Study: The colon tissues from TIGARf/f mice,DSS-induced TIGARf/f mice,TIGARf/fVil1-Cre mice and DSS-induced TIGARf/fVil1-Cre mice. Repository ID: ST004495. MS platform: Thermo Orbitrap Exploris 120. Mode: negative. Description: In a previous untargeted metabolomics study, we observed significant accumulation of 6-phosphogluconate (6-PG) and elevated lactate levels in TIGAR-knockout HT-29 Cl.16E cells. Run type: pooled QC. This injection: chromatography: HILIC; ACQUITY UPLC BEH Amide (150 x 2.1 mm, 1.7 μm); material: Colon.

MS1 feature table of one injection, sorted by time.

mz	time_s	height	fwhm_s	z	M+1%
101.024	528	2.5e5	5	-	-
667.064	528	5.0e5	5	1	31
78.959	528	7.3e5	1	-	-
133.014	528	5.2e5	27	-	-
272.089	528	2.8e5	7	1	12
96.970	528	2.4e5	5	-	-
118.993	528	1.9e5	62	-	-
398.123	528	1.6e5	14	1	20
306.076	528	1.5e5	6	1	17
633.127	529	9.3e5	6	1	25
655.109	529	4.3e5	7	1	28
333.029	529	3.3e5	5	2	28
304.061	529	2.9e5	6	-	-
101.024	529	2.4e5	2	1	8
677.090	529	2.1e5	7	1	27
306.067	529	2.1e5	5	2	32
649.100	529	1.7e5	6	1	37
338.049	529	1.6e5	6	-	-
334.026	529	1.7e5	5	-	-
83.025	529	1.5e5	33	-	-
78.959	530	7.1e5	2	-	-
116.929	530	3.4e5	1	-	-
118.993	530	1.9e5	10	-	-
93.021	531	1.9e5	30	-	-
119.017	531	3.9e5	130	-	-
120.032	532	3.2e5	54	-	-
78.959	532	6.5e5	4	-	-
89.024	533	2.6e5	1	-	-
173.104	534	1.8e5	13	1	7
89.024	535	2.6e5	4	-	-
115.004	535	1.7e5	7	-	-
78.959	536	5.9e5	2	-	-
78.959	538	5.6e5	4	-	-
89.024	540	2.7e5	2	-	-
115.004	541	1.5e5	3	-	-
89.024	543	2.6e5	5	-	-
78.959	543	5.1e5	2	-	-
94.981	543	1.8e5	5	-	-
101.024	543	1.7e5	9	-	-
83.025	543	1.5e5	8	-	-
96.970	544	2.5e5	10	-	-
145.098	544	2.8e5	13	-	-
78.959	545	4.4e5	2	-	-
78.959	547	4.4e5	2	-	-
118.993	548	1.7e5	20	-	-
116.929	549	3.6e5	21	-	-
78.959	549	4.4e5	1	-	-
94.981	549	1.7e5	6	-	-
96.970	550	2.5e5	8	-	-
143.991	551	3.9e5	63	-	-
101.024	551	1.5e5	3	-	-
78.959	552	4.0e5	2	-	-
89.024	552	2.5e5	3	1	5
94.981	553	1.8e5	12	-	-
78.959	553	3.9e5	19	-	-
143.991	555	4.3e5	7	1	3
119.947	556	1.5e5	4	-	-
116.929	557	3.6e5	7	-	-
143.991	559	4.0e5	2	-	-
85.004	562	5.7e5	47	-	-
143.991	563	4.3e5	3	-	-
116.929	563	3.7e5	7	-	-
101.024	567	1.5e5	40	-	-
118.993	567	1.9e5	21	-	-
94.981	568	1.7e5	4	-	-
116.929	569	3.7e5	4	-	-
89.024	570	2.6e5	5	-	-
96.970	571	2.6e5	19	-	-
78.959	572	3.3e5	3	-	-
143.991	572	4.3e5	11	-	-
94.981	573	1.8e5	9	-	-
78.959	574	3.2e5	3	-	-
89.024	575	2.6e5	4	-	-
120.032	576	3.1e5	11	-	-
143.991	578	4.5e5	3	1	3
78.959	579	3.2e5	4	-	-
94.981	580	1.8e5	8	-	-
89.024	583	2.7e5	6	-	-
78.959	583	3.1e5	3	-	-
89.024	585	2.5e5	3	1	5
116.929	586	3.7e5	39	-	-
143.991	587	4.4e5	2	1	3
201.025	587	7.5e5	171	-	-
78.959	587	3.0e5	6	-	-
120.032	588	3.0e5	4	-	-
89.024	588	2.6e5	4	-	-
94.981	589	1.8e5	2	-	-
143.991	591	4.5e5	4	-	-
78.959	592	2.7e5	1	-	-
93.021	592	1.9e5	35	-	-
143.991	593	4.5e5	1	1	3
94.981	593	1.8e5	2	-	-
143.991	594	4.6e5	2	-	-
89.024	594	2.4e5	2	1	6
112.986	595	5.8e5	3	-	-
118.993	595	1.8e5	21	-	-
143.991	596	4.4e5	1	-	-
89.024	596	2.3e5	2	-	-
78.959	597	3.0e5	9	-	-
78.959	600	2.9e5	6	-	-
89.024	601	2.6e5	3	-	-
143.991	601	4.6e5	7	-	-
118.993	604	1.8e5	9	-	-
89.024	605	2.4e5	2	-	-
143.991	606	4.5e5	1	-	-
94.981	606	1.9e5	1	-	-
89.024	607	2.5e5	4	-	-
94.981	607	1.9e5	3	-	-
78.959	608	2.9e5	6	-	-
94.981	610	1.9e5	3	-	-
85.004	610	4.5e5	5	-	-
78.959	612	3.0e5	4	-	-
89.024	613	2.4e5	9	-	-
143.991	614	4.6e5	3	-	-
94.981	614	1.9e5	3	-	-
118.993	614	1.8e5	9	-	-
93.021	615	1.8e5	18	-	-
85.004	615	5.8e5	3	1	3
85.004	616	4.4e5	3	-	-
94.981	618	2.0e5	5	-	-
143.991	618	4.4e5	2	-	-
89.024	619	2.5e5	2	-	-
93.021	620	1.7e5	1	-	-
78.959	620	2.8e5	11	-	-
93.021	621	1.9e5	71	-	-
89.024	622	2.3e5	3	-	-
94.981	622	1.9e5	1	-	-
118.993	622	1.9e5	4	-	-
85.004	623	5.5e5	7	-	-
118.993	624	1.8e5	5	-	-
94.981	625	1.9e5	1	-	-
143.991	625	4.6e5	10	-	-
116.929	627	3.6e5	5	-	-
89.024	627	2.5e5	7	-	-
120.032	629	3.3e5	46	-	-
78.959	629	2.7e5	3	-	-
85.004	629	5.1e5	5	-	-
89.024	630	2.5e5	3	1	4
143.991	630	4.7e5	3	-	-
118.993	630	1.8e5	4	-	-
78.959	631	2.8e5	3	-	-
85.004	632	4.6e5	1	1	3
143.991	632	4.4e5	3	-	-
94.981	633	2.1e5	5	-	-
89.024	635	2.4e5	2	-	-
94.981	637	2.1e5	4	-	-
78.959	637	2.7e5	2	-	-
89.024	637	2.4e5	3	-	-
85.004	637	4.8e5	11	1	3
89.024	638	2.5e5	3	-	-
120.032	639	3.2e5	38	-	-
118.993	639	1.8e5	11	-	-
143.991	639	4.4e5	2	1	3
78.959	639	2.8e5	3	-	-
89.024	641	2.2e5	1	-	-
78.959	642	2.7e5	2	-	-
89.024	643	2.4e5	2	-	-
112.986	643	6.1e5	5	-	-
78.959	644	2.6e5	3	-	-
89.024	644	2.4e5	1	-	-
94.981	645	2.2e5	9	-	-
78.959	646	2.7e5	4	-	-
143.991	647	4.4e5	6	-	-
96.970	647	3.7e5	6	-	-
118.993	648	1.9e5	3	-	-
89.024	648	2.5e5	5	-	-
89.024	649	2.4e5	1	-	-
143.991	650	4.2e5	2	-	-
78.959	650	2.6e5	1	-	-
89.024	651	2.4e5	2	-	-
143.991	652	4.1e5	4	-	-
78.959	652	2.7e5	2	-	-
94.981	652	2.0e5	4	-	-
78.959	653	2.8e5	4	-	-
89.024	653	2.6e5	5	1	5
85.004	654	5.2e5	22	1	2
94.981	658	2.0e5	2	-	-
112.986	658	6.3e5	1	-	-
89.024	659	2.6e5	4	-	-
94.981	659	2.0e5	1	-	-
94.981	660	2.2e5	1	-	-
78.959	661	2.9e5	8	-	-
89.024	661	2.5e5	3	-	-
118.993	663	2.1e5	17	-	-
143.991	664	4.1e5	8	-	-
89.024	664	2.5e5	1	-	-
94.981	665	2.1e5	2	-	-
119.017	666	3.6e5	16	-	-
94.981	667	2.1e5	3	-	-
118.993	667	2.0e5	2	-	-
83.025	668	1.5e5	40	-	-
112.986	669	6.9e5	4	-	-
116.929	669	3.9e5	41	-	-
94.981	669	2.2e5	1	-	-
78.959	671	3.0e5	12	-	-
89.024	671	2.8e5	8	1	4
85.004	671	4.5e5	7	-	-
120.032	673	3.1e5	2	-	-
94.981	673	2.2e5	2	-	-
85.004	674	3.7e5	3	-	-
96.970	674	4.3e5	27	-	-
143.991	676	4.2e5	4	-	-
78.959	676	2.9e5	1	-	-
78.959	677	2.7e5	4	-	-
94.981	678	2.3e5	4	-	-
112.986	678	6.9e5	7	-	-
89.024	679	2.9e5	9	-	-
143.991	679	4.1e5	6	-	-
85.004	681	4.3e5	6	-	-
96.970	681	3.7e5	7	-	-
78.959	681	2.6e5	3	-	-
120.032	682	3.1e5	8	-	-
89.024	683	2.6e5	7	-	-
85.004	684	4.7e5	3	-	-
313.931	684	2.1e5	125	-	-
166.984	686	3.6e5	94	-	-
120.032	686	2.9e5	2	-	-
85.004	686	3.9e5	4	-	-
116.929	687	4.7e5	19	-	-
89.025	687	2.1e5	2	-	-
272.883	687	1.7e5	30	-	-
96.970	688	2.3e5	3	-	-
94.981	688	2.7e5	15	-	-
120.032	689	3.0e5	3	1	5
116.929	690	4.6e5	7	-	-
116.973	690	1.6e5	69	-	-
112.986	690	8.2e5	16	1	3
120.032	690	2.9e5	1	-	-
305.023	692	1.9e5	177	-	-
116.973	692	1.6e5	3	-	-
119.017	692	4.5e5	26	-	-
223.028	693	2.6e5	9	-	-
143.991	693	4.2e5	10	-	-
417.322	693	1.7e5	4	1	27
143.991	695	4.1e5	1	-	-
116.973	696	1.6e5	7	-	-
85.004	696	3.6e5	9	-	-
410.987	696	1.5e5	30	-	-
223.020	696	1.5e5	223	-	-
93.021	697	1.8e5	9	-	-
85.004	698	3.4e5	2	-	-
119.947	698	1.6e5	7	-	-
120.032	698	3.1e5	21	-	-
73.029	698	1.5e5	7	-	-
85.004	699	4.1e5	2	-	-
143.991	700	4.4e5	1	1	4
116.929	700	3.7e5	10	-	-
119.947	700	1.8e5	1	-	-
143.991	701	4.5e5	2	-	-
112.986	702	6.9e5	6	-	-
85.004	702	3.1e5	1	-	-
116.972	703	1.7e5	3	-	-
85.004	703	4.9e5	3	-	-
118.993	705	1.6e5	2	-	-
85.004	707	4.2e5	2	1	3
143.991	708	3.6e5	3	-	-
118.993	708	1.6e5	11	-	-
328.984	708	1.5e5	35	-	-
73.030	710	1.6e5	13	-	-
120.032	713	3.1e5	2	-	-
85.004	713	3.9e5	2	-	-
613.462	714	4.6e5	4	1	48
246.981	714	1.9e5	31	-	-
120.032	715	3.1e5	1	-	-
85.004	715	4.3e5	2	-	-
101.061	715	1.6e5	11	-	-
116.929	716	4.0e5	12	-	-
94.981	717	3.5e5	18	-	-
101.061	717	1.5e5	1	-	-
94.981	719	4.0e5	2	-	-
119.947	719	2.5e5	24	-	-
73.029	719	1.8e5	8	-	-
116.929	722	4.4e5	6	-	-
73.029	723	1.8e5	4	-	-
101.061	723	1.8e5	4	-	-
655.552	724	1.6e5	4	-	-
120.032	725	3.2e5	5	-	-
243.899	725	2.8e5	30	-	-
116.929	725	4.9e5	2	-	-
85.004	726	4.8e5	10	-	-
76.970	726	1.6e5	18	-	-
85.004	727	4.9e5	2	-	-
93.021	727	1.9e5	34	-	-
120.032	728	3.1e5	2	-	-
94.981	729	5.1e5	10	-	-
85.004	729	4.8e5	3	1	3
120.032	729	3.2e5	1	-	-
101.061	730	2.0e5	7	-	-
120.032	730	2.9e5	2	-	-
94.981	732	5.4e5	3	-	-
85.004	732	3.8e5	1	-	-
120.032	732	3.3e5	3	1	6
118.993	733	1.4e5	12	-	-
85.004	733	7.9e5	2	-	-
116.929	733	5.7e5	8	-	-
135.020	734	1.6e5	36	-	-
94.981	734	5.6e5	3	-	-
120.032	736	3.3e5	1	-	-
85.004	736	5.5e5	3	-	-
119.947	736	2.9e5	16	-	-
93.021	736	2.0e5	5	-	-
120.032	737	3.2e5	2	-	-
242.985	737	2.5e5	83	-	-
101.061	737	2.2e5	5	-	-
94.981	738	5.7e5	3	-	-
101.061	738	2.2e5	3	-	-
85.004	739	6.2e5	3	-	-
93.021	739	2.0e5	3	-	-
116.929	739	6.5e5	7	-	-
94.981	739	5.6e5	1	-	-
168.989	741	9.0e5	92	-	-
120.032	741	3.3e5	5	-	-
384.971	741	1.3e6	90	1	8
212.075	741	4.3e5	78	-	-
73.030	742	3.0e5	19	-	-
161.914	742	1.9e5	20	-	-
116.929	743	7.5e5	3	-	-
374.879	743	2.0e5	25	-	-
119.947	744	3.0e5	5	-	-
101.061	744	2.7e5	5	1	7
119.947	745	3.2e5	1	-	-
119.947	746	3.4e5	21	-	-
160.935	747	1.6e5	17	-	-
76.970	749	5.4e5	2	-	-
401.898	749	5.4e5	20	-	-
155.947	749	2.3e5	28	-	-
502.850	750	3.3e5	18	-	-
196.994	750	1.3e6	46	-	-
231.944	750	9.0e5	23	-	-
293.891	750	3.9e5	36	-	-
314.873	750	2.9e5	44	-	-
278.943	750	2.3e5	33	-	-
173.957	750	2.3e5	27	-	-
316.921	750	3.1e5	21	-	-
280.997	750	1.7e5	25	-	-
672.805	750	1.7e5	15	-	-
257.960	751	4.5e5	33	-	-
374.894	751	4.5e5	54	-	-
310.902	751	3.9e5	31	1	26
486.876	751	3.9e5	17	-	-
258.958	751	3.9e5	35	-	-
332.884	751	2.2e5	48	-	-
174.954	751	2.0e5	47	-	-
85.004	751	9.7e5	2	-	-
571.854	751	2.9e5	16	-	-
587.828	751	2.7e5	16	-	-
274.972	751	2.5e5	31	-	-
76.970	752	7.4e5	13	-	-
338.964	752	5.7e5	49	-	-
73.029	752	4.3e5	9	-	-
198.991	752	1.5e5	34	-	-
294.888	752	2.7e5	30	-	-
417.872	752	2.5e5	19	-	-
314.928	753	8.6e5	62	-	-
334.938	753	6.5e5	34	-	-
356.920	753	1.8e5	39	-	-
85.004	753	9.2e5	3	-	-
233.924	753	7.3e5	42	1	12
254.907	753	5.4e5	50	-	-
234.921	753	5.7e5	44	-	-
434.861	753	2.1e5	38	-	-
299.008	754	5.4e5	30	-	-
178.984	754	3.7e5	35	-	-
221.031	755	4.7e5	38	-	-
315.927	755	1.5e5	59	-	-
392.850	755	2.4e5	28	-	-
182.964	755	2.4e5	28	-	-
363.000	755	1.5e5	46	-	-
166.984	756	1.9e5	20	-	-
201.020	756	1.8e5	46	-	-
155.002	757	2.3e5	49	-	-
416.887	757	2.0e5	33	1	22
398.931	758	2.6e5	49	-	-
241.145	758	1.9e5	165	-	-
76.970	759	6.4e5	4	-	-
176.984	759	1.8e5	48	-	-
379.296	759	2.4e5	45	-	-
73.030	761	7.5e5	9	-	-
435.359	762	4.4e5	47	-	-
76.970	763	5.7e5	3	-	-
85.004	764	1.0e6	3	-	-
146.926	764	2.3e5	45	-	-
407.328	764	3.2e5	47	-	-
76.970	766	5.1e5	6	-	-
381.231	769	2.0e5	45	-	-
199.170	769	4.0e5	48	-	-
340.202	769	5.6e5	137	-	-
279.029	770	1.5e5	87	-	-
276.030	770	3.6e5	79	-	-
76.970	771	4.6e5	1	-	-
94.981	771	1.3e6	2	-	-
277.145	772	3.8e5	102	-	-
101.061	772	3.5e5	46	-	-
241.217	772	2.0e5	44	-	-
230.024	772	1.6e5	48	-	-
171.139	772	2.4e5	43	-	-
157.123	773	4.8e5	45	-	-
76.970	773	4.4e5	1	-	-
337.311	773	2.3e5	49	-	-
227.202	773	4.3e5	48	-	-
